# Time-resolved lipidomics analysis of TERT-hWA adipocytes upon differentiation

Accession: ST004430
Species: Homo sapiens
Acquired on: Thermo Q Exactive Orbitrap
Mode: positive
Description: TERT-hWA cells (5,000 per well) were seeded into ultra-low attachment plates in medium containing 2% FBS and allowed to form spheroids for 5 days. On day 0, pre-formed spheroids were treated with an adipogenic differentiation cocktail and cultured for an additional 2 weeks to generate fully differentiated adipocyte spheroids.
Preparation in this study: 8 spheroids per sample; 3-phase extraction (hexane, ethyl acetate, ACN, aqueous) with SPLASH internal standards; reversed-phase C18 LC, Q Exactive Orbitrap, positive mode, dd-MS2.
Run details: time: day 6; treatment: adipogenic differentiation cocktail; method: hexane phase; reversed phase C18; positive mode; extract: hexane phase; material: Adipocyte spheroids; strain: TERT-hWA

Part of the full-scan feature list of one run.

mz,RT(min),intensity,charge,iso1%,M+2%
406.785,4.56,3.1e4,-,-,-
339.288,4.56,2.2e4,-,-,-
325.310,4.56,2.1e4,-,-,-
339.272,4.56,2.0e4,-,-,-
392.374,4.60,1.7e5,1,27,-
393.289,4.60,1.5e5,1,23,-
347.316,4.60,1.0e5,-,-,-
513.388,4.60,5.3e4,-,-,-
480.390,4.60,3.4e4,-,-,-
295.212,4.60,2.4e4,-,-,-
278.269,4.60,2.3e4,-,-,-
324.275,4.60,2.0e4,-,-,-
408.311,4.65,1.5e5,-,-,-
431.385,4.65,1.4e5,-,-,-
307.857,4.65,4.2e4,-,-,-
508.857,4.65,4.1e4,-,-,-
302.233,4.65,2.4e4,-,-,-
267.159,4.65,2.3e4,-,-,-
744.584,4.65,2.2e4,-,-,-
429.406,4.69,1.5e5,-,-,-
325.272,4.69,6.1e4,-,-,-
422.304,4.69,2.6e4,-,-,-
348.347,4.74,2.0e5,-,-,-
303.290,4.74,2.0e5,-,-,-
405.183,4.74,6.8e4,-,-,-
321.320,4.74,5.7e4,-,-,-
513.890,4.74,3.8e4,-,-,-
744.511,4.74,2.6e4,-,-,-
330.264,4.74,2.5e4,-,-,-
304.300,4.74,2.4e4,-,-,-
288.254,4.74,2.4e4,-,-,-
324.809,4.74,2.4e4,-,-,-
390.196,4.78,2.3e5,1,23,-
558.417,4.78,1.7e5,-,-,-
397.298,4.78,9.8e4,-,-,-
415.249,4.78,8.8e4,-,-,-
297.185,4.78,7.6e4,-,-,-
469.362,4.78,4.6e4,-,-,-
466.411,4.78,4.0e4,-,-,-
637.971,4.78,3.6e4,-,-,-
788.536,4.78,3.3e4,-,-,-
285.335,4.78,3.1e4,-,-,-
360.851,4.78,2.9e4,-,-,-
281.843,4.78,2.2e4,-,-,-
371.258,4.83,1.2e5,-,-,-
407.284,4.83,5.1e4,-,-,-
372.347,4.83,4.1e4,-,-,-
491.876,4.83,3.9e4,-,-,-
340.794,4.83,3.6e4,-,-,-
832.637,4.83,3.3e4,-,-,-
274.165,4.83,2.5e4,-,-,-
294.264,4.83,2.5e4,-,-,-
408.781,4.83,2.4e4,-,-,-
788.610,4.87,3.1e4,-,-,-
934.567,4.87,2.6e4,-,-,-
524.452,4.87,2.4e4,-,-,-
626.845,4.87,2.2e4,-,-,-
363.253,4.92,1.2e5,-,-,-
399.251,4.92,5.3e4,-,-,-
386.327,4.92,4.6e4,-,-,-
361.331,4.92,4.1e4,-,-,-
356.280,4.96,1.1e5,1,30,-
460.364,4.96,8.7e4,-,-,-
392.337,4.96,5.5e4,-,-,-
927.503,4.96,5.3e4,1,69,-
261.243,4.96,3.0e4,-,-,-
373.070,4.96,2.9e4,-,-,-
744.584,4.96,2.8e4,-,-,-
368.872,4.96,2.6e4,-,-,-
251.164,4.96,2.5e4,-,-,-
253.216,4.96,2.4e4,-,-,-
425.306,5.01,2.4e5,-,-,-
431.385,5.01,2.0e5,-,-,-
384.348,5.01,1.4e5,-,-,-
406.329,5.01,1.3e5,-,-,-
502.345,5.01,1.2e5,-,-,-
519.372,5.01,1.2e5,-,-,-
493.351,5.01,6.8e4,-,-,-
488.395,5.01,6.8e4,-,-,-
465.299,5.01,4.8e4,-,-,-
502.390,5.01,4.3e4,-,-,-
409.314,5.01,3.9e4,-,-,-
377.269,5.05,5.4e4,-,-,-
516.426,5.05,5.0e4,-,-,-
488.374,5.05,3.7e4,-,-,-
700.557,5.05,3.7e4,-,-,-
955.498,5.05,3.5e4,-,-,-
906.574,5.05,3.4e4,-,-,-
259.123,5.05,3.1e4,-,-,-
280.249,5.05,2.5e4,-,-,-
366.220,5.09,1.1e5,-,-,-
269.075,5.09,4.1e4,-,-,-
681.495,5.09,3.9e4,2,84,-
331.203,5.09,3.6e4,-,-,-
280.097,5.09,3.2e4,-,-,-
337.313,5.09,2.6e4,-,-,-
284.207,5.09,2.3e4,-,-,-
451.283,5.14,2.4e5,-,-,-
474.359,5.14,1.3e5,-,-,-
355.227,5.14,1.0e5,-,-,-
